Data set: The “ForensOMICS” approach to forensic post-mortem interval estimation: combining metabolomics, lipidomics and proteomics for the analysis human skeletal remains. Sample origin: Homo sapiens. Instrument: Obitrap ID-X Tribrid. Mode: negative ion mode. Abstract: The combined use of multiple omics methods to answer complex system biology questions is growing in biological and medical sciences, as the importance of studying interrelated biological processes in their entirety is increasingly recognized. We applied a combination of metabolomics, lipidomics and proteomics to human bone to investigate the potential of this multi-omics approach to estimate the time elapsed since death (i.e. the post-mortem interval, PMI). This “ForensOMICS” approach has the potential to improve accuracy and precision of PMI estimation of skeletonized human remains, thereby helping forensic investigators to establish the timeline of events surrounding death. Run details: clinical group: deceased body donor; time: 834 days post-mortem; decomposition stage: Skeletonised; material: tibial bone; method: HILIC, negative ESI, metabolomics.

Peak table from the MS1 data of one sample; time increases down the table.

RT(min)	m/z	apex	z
6.91	676.391	4.3e4	-
6.92	629.416	5.1e4	1
6.92	656.435	4.0e4	-
6.93	753.420	5.4e4	1
6.93	788.542	4.0e4	-
6.93	607.475	3.8e4	-
6.94	798.570	1.7e5	1
6.94	753.545	6.3e4	1
6.94	1017.217	4.5e4	1
6.95	1025.248	1.8e5	1
6.95	823.566	4.8e4	-
6.95	1044.237	3.9e4	-
6.96	829.567	1.2e5	1
6.96	733.447	6.6e4	1
6.96	897.552	4.9e4	-
6.97	575.450	3.5e4	-
6.98	686.459	6.7e4	1
6.98	814.693	5.8e4	1
6.98	657.482	5.1e4	1
6.98	699.494	4.4e4	-
6.99	735.532	7.8e4	1
6.99	864.593	4.0e4	1
7.00	621.554	1.4e5	1
7.00	607.539	7.8e4	1
7.00	638.545	7.0e4	1
7.00	611.526	6.3e4	-
7.01	823.605	1.6e5	1
7.01	922.642	5.3e4	1
7.01	518.409	4.2e4	-
7.02	919.548	1.1e5	1
7.02	484.328	4.0e4	-
7.02	602.489	3.8e4	-
7.02	850.623	3.5e4	1
7.03	561.486	1.9e5	1
7.03	947.610	8.0e4	1
7.03	412.121	5.8e4	-
7.03	901.620	4.7e4	1
7.03	987.536	4.2e4	1
7.04	1038.730	7.3e4	1
7.04	605.334	5.9e4	-
7.04	844.412	5.2e4	1
7.04	702.505	4.9e4	1
7.04	797.397	3.9e4	-
7.05	439.281	6.9e4	1
7.06	483.326	1.0e5	-
7.06	746.466	9.0e4	1
7.06	612.517	8.7e4	-
7.06	797.589	8.0e4	1
7.06	720.407	5.5e4	-
7.06	921.595	4.4e4	-
7.06	1013.718	4.2e4	-
7.06	411.268	4.2e4	-
7.06	377.242	3.6e4	-
7.07	600.474	1.5e5	1
7.07	808.622	8.6e4	-
7.07	775.546	8.4e4	1
7.07	773.375	7.9e4	-
7.07	730.327	7.8e4	1
7.07	1048.759	7.7e4	-
7.07	933.594	5.4e4	1
7.07	684.337	5.4e4	-
7.07	887.604	4.3e4	-
7.08	809.589	1.3e5	1
7.08	726.384	1.1e5	1
7.08	536.197	4.8e4	-
7.08	678.490	4.2e4	-
7.09	647.570	6.8e4	1
7.09	580.367	6.8e4	-
7.09	626.372	4.8e4	-
7.09	835.566	4.6e4	1
7.09	581.370	4.6e4	-
7.09	683.311	3.7e4	-
7.09	631.485	3.7e4	-
7.09	588.439	3.7e4	1
7.10	596.479	7.6e4	-
7.10	568.492	7.0e4	1
7.10	1012.715	6.4e4	-
7.10	697.407	4.9e4	-
7.10	676.488	4.8e4	-
7.11	606.508	1.9e5	1
7.11	556.492	1.6e5	1
7.11	757.526	8.9e4	1
7.11	675.387	8.3e4	-
7.11	546.463	6.2e4	1
7.11	1022.743	5.9e4	1
7.11	724.479	5.0e4	-
7.11	780.563	4.7e4	1
7.11	811.589	4.6e4	-
7.11	599.326	4.5e4	-
7.12	660.539	1.1e5	1
7.12	627.492	7.6e4	-
7.12	623.498	4.3e4	-
7.12	572.341	3.9e4	-
7.12	431.190	3.6e4	-
7.13	690.456	1.7e5	1
7.13	684.461	1.1e5	-
7.13	527.287	1.0e5	1
7.13	671.506	9.7e4	1
7.13	783.573	8.8e4	-
7.13	729.504	7.1e4	1
7.13	573.482	7.0e4	-
7.13	438.287	5.5e4	-
7.13	606.427	4.6e4	-
7.13	561.302	4.3e4	-
7.13	534.282	4.3e4	-
7.13	820.436	4.0e4	-
7.13	628.024	3.8e4	-
7.13	637.019	3.7e4	-
7.13	698.410	3.5e4	-
7.14	416.281	1.8e5	1
7.14	530.368	1.4e5	1
7.14	455.248	1.3e5	1
7.14	421.297	8.7e4	1
7.14	658.446	5.9e4	-
7.14	681.504	4.2e4	-
7.14	704.510	3.6e4	-
7.15	793.603	2.1e5	1
7.15	762.455	1.1e5	1
7.15	814.476	8.3e4	1
7.15	836.459	4.9e4	1
7.15	898.429	3.8e4	-
7.15	752.449	3.8e4	-
7.15	397.087	3.5e4	-
7.16	626.534	8.4e4	1
7.16	685.465	7.2e4	-
7.16	758.444	6.7e4	1
7.16	590.489	6.4e4	-
7.16	784.577	3.6e4	-
7.17	690.390	3.6e4	-
7.18	1178.960	7.5e4	1
7.19	600.373	9.0e4	1
7.19	617.508	7.2e4	-
7.19	595.545	6.5e4	-
7.19	587.415	6.2e4	-
7.19	1168.931	4.9e4	1
7.19	612.388	4.7e4	-
7.20	833.440	1.3e5	1
7.20	686.427	9.6e4	1
7.20	644.379	7.0e4	-
7.20	519.388	5.8e4	-
7.20	774.375	4.2e4	-
7.20	1123.712	4.1e4	1
7.20	637.321	3.8e4	-
7.20	625.381	3.5e4	-
7.20	807.426	3.5e4	-
7.21	1137.922	1.9e5	1
7.21	1127.893	1.4e5	1
7.21	660.398	1.4e5	1
7.21	835.611	8.1e4	-
7.21	463.326	5.6e4	-
7.21	439.352	4.4e4	-
7.21	718.363	4.3e4	-
7.21	477.341	3.8e4	-
7.21	520.390	3.5e4	-
7.22	727.435	1.3e5	1
7.22	643.423	1.0e5	1
7.23	649.419	5.8e4	1
7.23	717.406	4.9e4	-
7.23	404.289	4.5e4	-
7.24	774.479	1.1e5	1
7.24	628.467	7.5e4	1
7.24	591.415	6.6e4	-
7.24	714.493	5.3e4	-
7.24	609.554	4.2e4	-
7.24	587.502	3.9e4	-
7.24	790.403	3.9e4	1
7.24	635.484	3.7e4	-
7.24	535.400	3.7e4	-
7.24	627.379	3.6e4	-
7.25	636.480	1.2e5	1
7.25	831.561	4.8e4	-
7.25	867.585	4.2e4	-
7.25	552.388	3.9e4	-
7.26	723.478	9.3e4	1
7.26	525.369	7.4e4	1
7.26	730.327	6.9e4	-
7.26	421.278	3.9e4	-
7.27	607.504	6.1e4	-
7.27	690.505	4.2e4	-
7.28	914.744	1.1e5	1
7.28	866.582	1.0e5	-
7.28	491.399	6.7e4	-
7.29	850.623	7.6e4	1
7.29	614.533	6.6e4	1
7.30	712.480	1.7e5	1
7.30	947.610	1.7e5	1
7.30	901.621	1.2e5	1
7.30	649.371	7.8e4	-
7.30	580.448	5.6e4	-
7.30	872.644	3.9e4	1
7.31	666.489	1.4e5	1
7.31	552.497	1.1e5	1
7.31	665.472	9.3e4	-
7.31	637.513	5.2e4	1
7.31	787.626	4.1e4	-
7.31	923.599	3.7e4	-
7.31	743.520	7.1e4	-
7.31	716.469	5.4e4	1
7.32	556.492	3.7e4	-
7.33	875.606	9.7e4	1
7.33	724.869	3.5e4	-
7.34	921.595	1.5e5	1
7.34	790.558	5.0e4	-
7.34	702.504	5.0e4	-
7.34	687.493	4.1e4	-
7.34	859.649	3.9e4	-
7.34	868.574	3.8e4	-
7.35	1175.821	3.5e4	1
7.36	626.534	1.4e5	1
7.36	934.643	1.0e5	1
7.36	803.621	9.9e4	1
7.36	584.479	5.1e4	-
7.36	1165.791	4.4e4	1
7.36	611.498	4.1e4	-
7.36	846.629	3.6e4	-
7.38	563.429	1.6e5	1
7.39	594.507	1.1e5	1
7.39	368.245	1.0e5	-
7.39	778.557	9.1e4	1
7.39	858.718	6.1e4	1
7.39	565.444	4.6e4	-
7.40	902.744	2.0e5	1
7.40	589.426	8.6e4	1
7.40	466.300	6.0e4	-
7.41	837.582	8.4e4	1
7.41	370.242	4.0e4	-
7.42	833.440	1.9e5	1
7.43	521.491	1.5e5	1
7.43	614.532	7.2e4	-
7.43	798.423	5.1e4	-
7.43	488.321	4.7e4	-
7.43	869.547	4.0e4	-
7.43	807.574	3.6e4	-
7.44	973.538	4.2e4	1
7.44	827.557	3.9e4	-
7.44	1041.525	3.5e4	-
7.45	979.555	9.6e4	1
7.45	715.569	6.6e4	1
7.45	821.536	5.3e4	1
7.45	770.539	4.9e4	1
7.45	1047.542	4.4e4	-
7.45	872.559	4.2e4	-
7.45	570.507	3.6e4	-
7.46	911.568	1.9e5	1
7.46	743.520	1.9e5	1
7.46	936.658	1.3e5	1
7.46	905.552	6.1e4	1
7.46	833.552	4.8e4	1
7.46	901.539	4.1e4	-
7.47	915.636	1.6e5	1
7.47	765.570	1.4e5	1
7.47	688.389	1.2e5	-
7.47	864.639	1.1e5	1
7.47	613.517	6.5e4	-
7.47	969.525	3.6e4	-
7.47	967.565	3.5e4	-
7.49	595.447	1.3e5	1
7.49	886.659	7.0e4	1
7.49	801.642	5.2e4	1
7.50	961.626	1.8e5	1
7.50	898.575	1.5e5	1
7.50	536.392	5.1e4	-
7.50	484.328	4.7e4	-
7.51	720.504	1.1e5	1
7.51	966.561	6.0e4	-
7.52	1034.548	3.5e4	-
7.53	889.620	1.1e5	1
7.53	587.429	1.0e5	1
7.53	517.297	7.4e4	1
7.53	673.559	6.4e4	-
7.53	441.278	4.4e4	-
7.54	827.625	9.5e4	1
7.54	439.281	8.8e4	-
7.54	412.121	6.1e4	-
7.54	709.559	4.9e4	1
7.55	935.610	1.6e5	1
7.55	547.507	7.7e4	-
7.55	860.644	4.3e4	1
7.56	690.505	7.8e4	-
7.57	869.595	5.3e4	1
7.58	776.956	1.4e5	2
7.58	730.573	4.3e4	1
7.58	721.409	4.2e4	-
7.60	1100.267	1.8e5	1
7.60	1099.267	1.6e5	-
7.60	810.949	6.1e4	2
7.60	1089.238	3.9e4	1
7.60	570.508	3.9e4	-
7.61	742.536	1.9e5	1
7.61	735.575	7.0e4	1
7.61	1091.236	4.9e4	1
7.61	1116.256	3.8e4	1
7.62	589.444	6.3e4	1
7.62	796.594	4.4e4	-
7.63	716.520	1.2e5	1
7.63	853.640	9.0e4	1
7.63	884.734	6.8e4	1
7.63	844.412	5.9e4	-
7.63	681.505	5.3e4	-
7.63	651.368	3.5e4	-
7.64	762.594	4.0e4	-
7.65	789.562	6.6e4	-
7.65	543.439	4.4e4	1
7.66	497.297	1.7e5	1
7.66	824.539	6.5e4	1
7.66	520.848	3.7e4	-
7.66	765.633	3.7e4	1
7.67	648.368	1.1e5	-
7.67	600.519	1.1e5	1
7.67	705.578	5.1e4	-
7.67	722.406	4.2e4	-
7.67	878.552	3.6e4	-
7.68	590.488	9.8e4	1
7.68	761.590	7.5e4	-
7.68	605.334	5.8e4	-
7.68	755.350	4.8e4	-
7.69	580.492	1.3e5	1
7.69	617.508	5.0e4	-
7.70	707.591	1.4e5	1
7.70	723.531	6.7e4	1
7.70	452.860	4.3e4	-
7.70	570.463	4.3e4	-
7.70	605.476	7.2e4	-
7.70	619.429	6.9e4	-
7.71	695.494	8.3e4	-
7.71	830.684	7.6e4	1
7.71	690.532	5.8e4	-
7.71	708.453	4.9e4	-
7.72	676.514	2.0e5	1
7.72	595.485	1.6e5	-
7.72	748.573	1.5e5	1
7.72	634.471	1.2e5	1
7.72	626.535	1.2e5	-
7.72	700.491	1.2e5	1
7.72	718.482	7.8e4	1
7.72	627.538	7.8e4	-
7.72	689.391	6.5e4	-
7.72	610.502	5.4e4	-
7.72	795.542	4.7e4	-
7.72	780.823	4.2e4	-
7.72	556.877	4.0e4	-
7.72	783.574	3.8e4	-
7.72	420.904	3.5e4	-
7.73	616.428	1.7e5	1
7.73	712.465	1.0e5	1
7.73	735.648	7.2e4	1
7.73	773.594	6.2e4	-
7.73	724.439	4.2e4	-
7.73	786.839	4.1e4	-
7.74	648.486	1.7e5	1
7.74	640.466	9.1e4	1
7.75	694.490	1.8e5	-
7.75	612.517	4.0e4	-
7.75	624.520	3.5e4	-
7.76	772.591	1.0e5	-
7.76	578.551	7.1e4	-
7.76	656.882	6.4e4	-
7.76	623.524	5.2e4	-
7.76	620.463	3.5e4	-
7.77	845.598	7.4e4	1
7.77	596.488	6.2e4	-
7.77	718.852	5.4e4	-
7.77	570.508	4.1e4	-
7.78	840.564	4.3e4	-
7.78	712.531	4.3e4	-
7.79	634.515	1.4e5	1
7.79	890.617	5.4e4	1
7.79	818.588	5.4e4	1
7.79	661.534	3.9e4	-
7.80	851.598	4.6e4	-
7.81	602.498	6.1e4	1
7.81	920.708	5.0e4	-
7.81	648.534	4.6e4	-
7.81	845.414	4.4e4	-
7.81	787.606	4.2e4	-
7.82	830.588	9.1e4	1
7.82	658.560	5.8e4	-
7.82	873.666	4.4e4	1
7.82	912.600	4.2e4	-
7.82	512.176	4.0e4	-
7.82	721.571	4.0e4	-
7.82	652.559	3.9e4	-
7.83	466.171	1.2e5	1
7.83	635.571	9.2e4	-
7.83	731.601	8.6e4	1
7.83	529.424	6.2e4	1
7.83	492.187	6.2e4	-
7.83	844.603	5.2e4	-
7.84	647.534	6.9e4	-
7.84	698.583	5.4e4	1
7.84	749.549	5.3e4	1
7.84	879.593	5.2e4	1
7.84	873.607	5.1e4	-
7.84	831.558	4.8e4	-
7.84	841.565	3.5e4	-
7.85	732.437	1.4e5	-
7.85	708.612	9.9e4	1
7.85	919.596	6.1e4	1
7.85	747.542	4.9e4	-
7.85	798.423	4.0e4	-
